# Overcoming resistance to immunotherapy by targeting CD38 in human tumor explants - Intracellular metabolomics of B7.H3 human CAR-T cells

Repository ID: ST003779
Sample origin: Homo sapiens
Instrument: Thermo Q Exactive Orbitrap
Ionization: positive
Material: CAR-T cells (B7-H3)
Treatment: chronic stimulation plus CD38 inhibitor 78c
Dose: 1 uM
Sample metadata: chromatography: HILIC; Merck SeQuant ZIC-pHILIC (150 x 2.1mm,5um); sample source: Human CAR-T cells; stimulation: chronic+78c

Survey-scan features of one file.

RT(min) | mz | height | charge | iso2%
2.67 | 151.097 | 1.2e7 | 1 | -
2.67 | 168.123 | 3.0e6 | 1 | -
2.69 | 170.045 | 9.3e6 | 1 | -
2.73 | 171.077 | 4.9e6 | 1 | -
2.75 | 124.063 | 1.4e7 | 1 | -
2.75 | 188.056 | 4.8e6 | 1 | -
2.75 | 206.139 | 3.2e6 | 1 | -
2.77 | 166.098 | 6.8e7 | - | -
2.79 | 85.076 | 4.1e6 | - | -
2.81 | 188.093 | 4.2e7 | 1 | -
2.81 | 156.066 | 4.3e6 | 1 | -
2.83 | 111.056 | 4.0e6 | 1 | -
2.89 | 124.087 | 1.3e7 | 1 | -
2.89 | 149.071 | 1.2e7 | 1 | -
2.89 | 85.076 | 6.5e6 | - | -
2.89 | 190.098 | 6.4e6 | 1 | -
2.89 | 103.087 | 2.6e6 | - | -
2.91 | 166.098 | 1.0e8 | 1 | -
2.91 | 232.082 | 3.4e6 | 1 | -
2.91 | 195.077 | 3.1e6 | 1 | -
2.91 | 157.061 | 2.5e6 | - | -
2.91 | 202.181 | 2.2e6 | 1 | -
2.94 | 102.055 | 1.4e7 | 1 | -
2.94 | 101.071 | 3.2e6 | - | -
2.94 | 137.082 | 2.8e6 | - | -
2.98 | 134.081 | 4.0e7 | 1 | -
2.98 | 155.082 | 2.6e7 | 1 | -
2.98 | 137.071 | 2.6e6 | 1 | -
2.98 | 186.077 | 2.2e6 | - | -
3.04 | 123.056 | 8.1e7 | 1 | -
3.04 | 243.098 | 4.1e7 | 1 | -
3.08 | 73.076 | 1.3e7 | - | -
3.08 | 112.087 | 1.2e7 | - | -
3.08 | 98.071 | 1.2e7 | - | -
3.08 | 101.071 | 7.9e6 | - | -
3.08 | 140.082 | 6.2e6 | 1 | -
3.08 | 97.076 | 6.1e6 | - | -
3.08 | 137.082 | 4.3e6 | - | -
3.08 | 154.098 | 3.5e6 | - | -
3.08 | 110.072 | 3.2e6 | - | -
